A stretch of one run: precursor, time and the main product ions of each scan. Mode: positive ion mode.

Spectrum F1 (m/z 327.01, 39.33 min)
MZ | abundance
98.985 | 100
128.954 | 2
174.993 | 52
175.996 | 1
239.096 | 1
251.001 | 20
327.009 | 2

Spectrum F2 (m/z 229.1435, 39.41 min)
MZ | abundance
55.055 | 38
61.017 | 4
71.050 | 8
83.050 | 5
83.086 | 100
87.044 | 5
91.051 | 4
101.060 | 39
101.097 | 5
111.045 | 48
128.954 | 6
129.055 | 77
141.091 | 5
147.065 | 57
168.083 | 5
193.155 | 5
211.134 | 20
212.873 | 4

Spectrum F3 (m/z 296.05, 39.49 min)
MZ | abundance
59.914 | 4
71.034 | 4
88.077 | 24
120.022 | 5
155.897 | 4
184.020 | 100
225.043 | 10
232.127 | 5
240.082 | 51
250.989 | 74
269.035 | 45

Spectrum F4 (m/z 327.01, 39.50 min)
MZ | abundance
98.985 | 100
128.954 | 3
174.993 | 58
244.933 | 1
251.001 | 22
327.009 | 3

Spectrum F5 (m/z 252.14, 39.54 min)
MZ | abundance
59.050 | 5
69.076 | 1
79.006 | 1
93.957 | 1
98.985 | 14
104.108 | 25
132.103 | 2
196.970 | 1
223.978 | 46
224.979 | 2
241.988 | 100
242.991 | 11

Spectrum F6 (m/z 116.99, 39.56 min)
MZ | abundance
56.966 | 11
58.066 | 13
59.050 | 3
59.074 | 14
68.881 | 1
70.066 | 27
71.050 | 1
71.953 | 5
72.045 | 3
74.938 | 2
88.077 | 100
89.080 | 8
98.976 | 45
99.045 | 1
116.987 | 53

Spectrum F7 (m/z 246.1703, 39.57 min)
MZ | abundance
55.055 | 11
57.071 | 5
70.019 | 5
71.050 | 5
71.087 | 6
83.087 | 39
101.060 | 7
111.045 | 26
129.055 | 56
141.091 | 19
147.066 | 44
200.007 | 5
211.134 | 62
229.144 | 100
230.146 | 9

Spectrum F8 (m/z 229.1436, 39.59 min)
MZ | abundance
55.055 | 28
55.899 | 4
71.050 | 9
83.086 | 100
92.124 | 3
101.060 | 46
101.097 | 5
108.045 | 5
111.045 | 42
128.954 | 8
129.055 | 49
141.091 | 8
147.066 | 41
171.000 | 4
211.133 | 15
229.140 | 5

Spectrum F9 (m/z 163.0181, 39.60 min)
MZ | abundance
57.071 | 5
81.018 | 2
89.061 | 5
94.979 | 2
102.867 | 2
105.034 | 9
119.979 | 3
121.009 | 5
121.017 | 4
136.951 | 4
139.018 | 10
145.065 | 3
163.019 | 100

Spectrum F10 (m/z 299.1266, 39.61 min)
MZ | abundance
57.071 | 2
130.939 | 35
153.014 | 7
187.002 | 100
188.005 | 2
243.064 | 15

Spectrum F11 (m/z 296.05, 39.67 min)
MZ | abundance
88.077 | 9
184.020 | 100
223.979 | 9
225.044 | 11
240.083 | 55
250.989 | 54
269.035 | 49

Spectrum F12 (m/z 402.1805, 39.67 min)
MZ | abundance
91.058 | 5
167.056 | 20
212.867 | 5
221.085 | 6
223.064 | 6
225.043 | 51
227.023 | 4
239.096 | 83
240.098 | 7
248.184 | 4
286.337 | 4
295.104 | 100
296.105 | 8
299.063 | 24
313.114 | 16
369.123 | 18
385.154 | 19
386.153 | 7

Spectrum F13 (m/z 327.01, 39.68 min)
MZ | abundance
98.985 | 100
128.954 | 2
174.993 | 58
244.933 | 1
251.001 | 21
314.238 | 1
327.008 | 4

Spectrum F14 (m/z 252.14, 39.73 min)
MZ | abundance
59.050 | 5
60.092 | 1
60.977 | 1
98.985 | 13
104.108 | 25
132.103 | 3
149.024 | 1
152.048 | 3
174.994 | 1
197.118 | 3
223.978 | 39
224.981 | 1
241.988 | 100
242.992 | 10

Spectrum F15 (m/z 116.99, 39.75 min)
MZ | abundance
54.029 | 1
56.966 | 16
58.066 | 14
59.050 | 2
59.074 | 19
70.066 | 37
71.050 | 2
71.953 | 7
72.045 | 5
74.097 | 1
86.061 | 1
87.069 | 2
88.077 | 100
89.080 | 11
98.976 | 53
99.045 | 1
116.987 | 55

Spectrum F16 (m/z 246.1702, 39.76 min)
MZ | abundance
71.050 | 6
83.086 | 53
101.097 | 9
111.045 | 24
129.055 | 59
141.091 | 6
147.066 | 45
211.133 | 63
229.144 | 100
232.755 | 5

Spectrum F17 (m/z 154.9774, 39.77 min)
MZ | abundance
58.066 | 5
59.074 | 2
61.915 | 1
67.055 | 2
69.962 | 5
71.941 | 1
81.071 | 2
93.071 | 1
95.050 | 1
95.086 | 3
109.066 | 2
109.102 | 9
112.968 | 1
131.962 | 57
137.097 | 2
149.973 | 100
150.976 | 1
154.978 | 5

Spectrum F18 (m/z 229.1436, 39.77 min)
MZ | abundance
50.986 | 3
55.055 | 34
71.050 | 8
83.086 | 100
88.077 | 6
101.060 | 31
101.097 | 4
111.045 | 47
111.983 | 4
129.055 | 78
141.092 | 6
147.066 | 35
211.133 | 19

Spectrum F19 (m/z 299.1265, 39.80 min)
MZ | abundance
57.071 | 6
89.987 | 1
130.939 | 42
135.093 | 1
153.013 | 9
187.002 | 100
243.065 | 22
245.234 | 1
257.248 | 2

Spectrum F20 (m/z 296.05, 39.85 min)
MZ | abundance
88.077 | 17
128.954 | 5
184.020 | 100
225.044 | 18
240.083 | 60
241.988 | 6
250.989 | 74
269.036 | 51

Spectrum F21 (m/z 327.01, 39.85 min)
MZ | abundance
98.985 | 100
128.954 | 2
174.993 | 55
175.996 | 1
251.001 | 21
327.009 | 2

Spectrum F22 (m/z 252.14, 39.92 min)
MZ | abundance
58.995 | 1
59.050 | 6
98.985 | 17
104.108 | 23
114.010 | 1
117.092 | 1
132.103 | 3
149.025 | 2
196.965 | 2
212.870 | 2
223.978 | 44
224.980 | 3
241.988 | 100
242.991 | 10

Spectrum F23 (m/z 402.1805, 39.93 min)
MZ | abundance
91.058 | 9
128.954 | 5
149.045 | 5
167.056 | 30
221.085 | 18
225.044 | 66
227.022 | 7
239.096 | 97
240.096 | 8
295.104 | 100
296.106 | 18
299.062 | 30
313.114 | 10
369.122 | 19
385.153 | 23

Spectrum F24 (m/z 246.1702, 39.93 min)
MZ | abundance
55.055 | 10
57.071 | 6
71.050 | 6
83.086 | 55
94.950 | 5
95.086 | 6
101.061 | 11
101.097 | 6
111.045 | 24
125.119 | 4
129.055 | 49
141.091 | 9
147.066 | 54
211.134 | 64
229.144 | 100
237.803 | 5

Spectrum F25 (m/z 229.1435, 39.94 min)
MZ | abundance
55.055 | 37
58.957 | 4
71.050 | 6
83.087 | 100
101.060 | 42
111.045 | 43
129.055 | 62
141.092 | 8
147.066 | 43
211.134 | 14
215.760 | 4
229.140 | 8

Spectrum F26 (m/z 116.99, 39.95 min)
MZ | abundance
56.966 | 17
58.066 | 10
59.050 | 3
59.074 | 14
70.066 | 29
71.050 | 2
71.069 | 2
71.953 | 7
72.045 | 2
88.077 | 100
89.080 | 9
98.976 | 50
99.045 | 2
100.076 | 1
116.987 | 55

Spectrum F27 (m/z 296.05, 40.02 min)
MZ | abundance
61.070 | 4
88.077 | 25
94.982 | 5
149.096 | 5
184.020 | 100
185.024 | 8
203.158 | 6
212.882 | 6
225.043 | 9
234.749 | 6
240.083 | 69
241.987 | 8
250.989 | 73
256.060 | 5
269.035 | 41
278.916 | 5

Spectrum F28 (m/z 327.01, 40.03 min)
MZ | abundance
98.985 | 100
116.995 | 2
128.954 | 2
174.993 | 48
244.933 | 1
251.001 | 17

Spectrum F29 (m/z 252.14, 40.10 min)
MZ | abundance
59.050 | 6
87.107 | 1
98.985 | 16
104.108 | 24
117.091 | 2
128.954 | 1
132.103 | 3
149.023 | 2
223.978 | 37
241.741 | 1
241.988 | 100
242.990 | 9

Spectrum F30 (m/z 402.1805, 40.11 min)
MZ | abundance
73.048 | 6
74.011 | 5
91.058 | 11
118.136 | 5
128.954 | 9
167.056 | 34
172.151 | 6
221.084 | 24
225.044 | 63
239.096 | 91
240.095 | 6
295.104 | 100
296.104 | 22
299.062 | 30
313.114 | 6
369.123 | 26
385.152 | 21

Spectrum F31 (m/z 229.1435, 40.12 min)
MZ | abundance
55.055 | 34
71.050 | 4
83.086 | 100
88.077 | 5
101.060 | 33
101.097 | 4
111.045 | 42
128.954 | 6
129.055 | 61
141.091 | 5
147.066 | 36
211.133 | 6

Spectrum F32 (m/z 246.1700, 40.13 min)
MZ | abundance
55.055 | 9
57.071 | 5
61.059 | 4
63.087 | 5
71.050 | 9
71.087 | 6
83.087 | 56
101.060 | 5
101.097 | 5
111.045 | 20
129.055 | 47
141.092 | 18
147.066 | 42
193.123 | 8
206.064 | 5
211.134 | 55
229.144 | 100

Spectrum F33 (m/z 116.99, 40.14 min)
MZ | abundance
56.966 | 16
58.066 | 12
59.050 | 2
59.074 | 13
70.066 | 28
71.050 | 2
71.069 | 2
71.953 | 7
72.045 | 3
72.082 | 2
74.097 | 2
74.939 | 2
75.045 | 1
88.077 | 100
89.080 | 6
98.976 | 45
99.045 | 3
116.987 | 59

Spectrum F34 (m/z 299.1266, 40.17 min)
MZ | abundance
57.071 | 5
130.939 | 33
153.014 | 10
187.002 | 100
188.004 | 1
243.065 | 18
281.290 | 1
299.128 | 2

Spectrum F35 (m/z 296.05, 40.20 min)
MZ | abundance
80.919 | 5
88.076 | 9
143.926 | 4
184.020 | 100
189.058 | 5
225.042 | 10
240.082 | 50
250.988 | 76
269.035 | 47

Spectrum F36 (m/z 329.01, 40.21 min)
MZ | abundance
98.985 | 100
116.995 | 2
174.993 | 34
176.989 | 15
239.096 | 2
251.001 | 5
252.998 | 13
329.006 | 4

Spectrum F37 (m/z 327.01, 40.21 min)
MZ | abundance
98.985 | 100
116.995 | 2
128.954 | 2
174.993 | 70
239.096 | 1
251.001 | 32
327.008 | 4

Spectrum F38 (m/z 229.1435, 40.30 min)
MZ | abundance
52.896 | 3
55.055 | 35
71.050 | 8
83.087 | 100
88.077 | 5
101.061 | 37
101.097 | 4
111.045 | 59
124.932 | 4
128.954 | 7
129.055 | 69
141.091 | 6
147.066 | 47
211.133 | 24

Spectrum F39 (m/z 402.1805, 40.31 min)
MZ | abundance
73.048 | 6
167.056 | 28
220.955 | 4
221.085 | 9
225.043 | 56
239.096 | 74
240.097 | 5
243.819 | 4
295.104 | 100
296.106 | 6
299.064 | 29
299.093 | 4
313.114 | 14
324.034 | 4
369.122 | 21
385.156 | 20
385.758 | 4
397.434 | 4

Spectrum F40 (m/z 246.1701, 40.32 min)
MZ | abundance
61.913 | 4
71.050 | 6
83.086 | 47
86.049 | 4
101.061 | 8
109.102 | 6
111.045 | 27
114.849 | 5
120.066 | 5
128.955 | 4
129.055 | 48
141.092 | 6
147.066 | 38
185.807 | 4
211.133 | 53
229.144 | 100
230.148 | 6

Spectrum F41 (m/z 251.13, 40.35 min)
MZ | abundance
59.050 | 6
98.985 | 3
104.108 | 1
117.092 | 1
136.062 | 1
149.060 | 12
205.123 | 20
206.127 | 2
214.978 | 1
223.978 | 40
233.118 | 58
234.121 | 7
241.988 | 100
251.128 | 2

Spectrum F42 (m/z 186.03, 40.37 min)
MZ | abundance
83.087 | 4
88.022 | 22
109.066 | 3
121.008 | 2
139.019 | 3
145.009 | 1
163.019 | 100
164.022 | 1
167.107 | 1
181.029 | 90
182.033 | 3

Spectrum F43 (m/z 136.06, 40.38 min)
MZ | abundance
81.071 | 1
119.036 | 1
136.062 | 100

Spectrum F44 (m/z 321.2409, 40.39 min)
MZ | abundance
69.071 | 1
72.082 | 1
83.087 | 1
101.060 | 1
113.077 | 1
142.144 | 1
149.024 | 1
154.097 | 1
191.086 | 3
225.134 | 1
275.239 | 1
303.233 | 12
321.241 | 100

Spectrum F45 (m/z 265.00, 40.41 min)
MZ | abundance
69.071 | 1
81.071 | 2
83.087 | 2
95.087 | 4
97.102 | 2
109.102 | 2
111.118 | 2
121.102 | 1
135.117 | 2
149.133 | 2
193.810 | 1
223.978 | 44
241.988 | 100
242.990 | 1
247.134 | 1
247.243 | 9
256.004 | 35

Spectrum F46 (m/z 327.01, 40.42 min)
MZ | abundance
98.985 | 100
174.993 | 59
251.001 | 24
327.011 | 2

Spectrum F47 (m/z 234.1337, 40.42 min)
MZ | abundance
88.023 | 5
89.061 | 2
101.061 | 1
111.045 | 5
128.954 | 10
144.994 | 2
155.072 | 8
159.118 | 1
173.081 | 21
174.085 | 2
179.108 | 2
199.097 | 5
217.108 | 100
218.111 | 7

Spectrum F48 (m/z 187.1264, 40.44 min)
MZ | abundance
58.943 | 1
59.992 | 1
83.086 | 9
88.022 | 78
89.026 | 1
104.993 | 10
105.049 | 5
109.102 | 1
128.954 | 1
139.018 | 2
142.069 | 4
163.019 | 31
164.022 | 6
164.833 | 1
169.086 | 1
181.029 | 33
182.033 | 6
187.127 | 100

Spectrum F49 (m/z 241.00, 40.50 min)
MZ | abundance
60.045 | 6
78.000 | 5
105.034 | 5
129.056 | 7
195.138 | 18
213.993 | 100
223.169 | 8
223.978 | 58
232.004 | 81
232.771 | 6

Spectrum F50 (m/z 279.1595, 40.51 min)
MZ | abundance
57.071 | 13
147.092 | 49
148.096 | 2
149.024 | 100
150.027 | 5
167.034 | 1
205.087 | 4
279.161 | 1

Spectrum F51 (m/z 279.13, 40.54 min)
MZ | abundance
57.071 | 14
147.092 | 97
148.096 | 6
149.024 | 100
150.027 | 6
167.035 | 3
205.087 | 5

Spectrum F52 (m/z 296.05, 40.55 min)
MZ | abundance
60.988 | 3
70.009 | 3
88.077 | 20
128.954 | 7
149.023 | 8
159.175 | 4
177.163 | 4
184.020 | 100
212.867 | 5
240.082 | 62
244.068 | 4
246.235 | 4
250.988 | 36
269.035 | 25

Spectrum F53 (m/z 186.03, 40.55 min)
MZ | abundance
71.050 | 2
83.087 | 7
85.065 | 1
88.022 | 43
92.992 | 1
104.993 | 20
105.049 | 1
109.102 | 2
121.008 | 2
128.954 | 5
130.939 | 1
139.019 | 3
142.069 | 2
145.008 | 2
163.019 | 100
164.023 | 2
181.029 | 96

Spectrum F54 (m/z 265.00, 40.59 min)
MZ | abundance
100.077 | 7
196.967 | 2
214.978 | 2
223.978 | 42
237.994 | 2
241.988 | 100
251.983 | 1
256.004 | 32

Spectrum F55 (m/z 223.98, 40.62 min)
MZ | abundance
59.050 | 1
71.050 | 1
82.961 | 1
105.035 | 1
149.024 | 100
149.060 | 14
149.134 | 1
149.182 | 1
150.027 | 15
177.055 | 64
178.058 | 12
196.967 | 2
205.123 | 14
206.127 | 3
223.978 | 5

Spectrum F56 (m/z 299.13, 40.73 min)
MZ | abundance
57.071 | 5
59.061 | 1
60.046 | 2
130.939 | 29
153.014 | 7
187.002 | 100
237.223 | 1
243.065 | 18
280.198 | 1

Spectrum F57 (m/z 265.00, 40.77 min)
MZ | abundance
159.118 | 2
196.966 | 2
223.978 | 42
237.994 | 2
241.988 | 100
256.004 | 33

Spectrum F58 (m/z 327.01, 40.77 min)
MZ | abundance
98.985 | 100
116.996 | 1
174.993 | 54
183.103 | 2
251.001 | 22
327.010 | 3

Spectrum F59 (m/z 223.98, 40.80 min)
MZ | abundance
60.057 | 5
149.024 | 100
150.028 | 10
167.995 | 5
177.055 | 61
196.967 | 8

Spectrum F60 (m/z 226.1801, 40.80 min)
MZ | abundance
60.046 | 30
67.055 | 18
81.071 | 55
83.087 | 10
93.071 | 22
95.086 | 64
97.066 | 16
107.086 | 36
109.102 | 16
114.962 | 25
131.086 | 27
147.118 | 16
149.133 | 24
163.149 | 45
173.133 | 100
191.144 | 47
209.154 | 43
226.181 | 65

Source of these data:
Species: Avena barbata
Mass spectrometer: Q Exactive
Preparation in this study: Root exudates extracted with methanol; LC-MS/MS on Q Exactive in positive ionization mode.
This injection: extract: methanol; time: 12 weeks; setting: hydroponic culture; method: positive mode, MS/MS, Q Exactive; material: root exudate
Project: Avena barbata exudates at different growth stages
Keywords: Plant exudates, LCMS, Avena
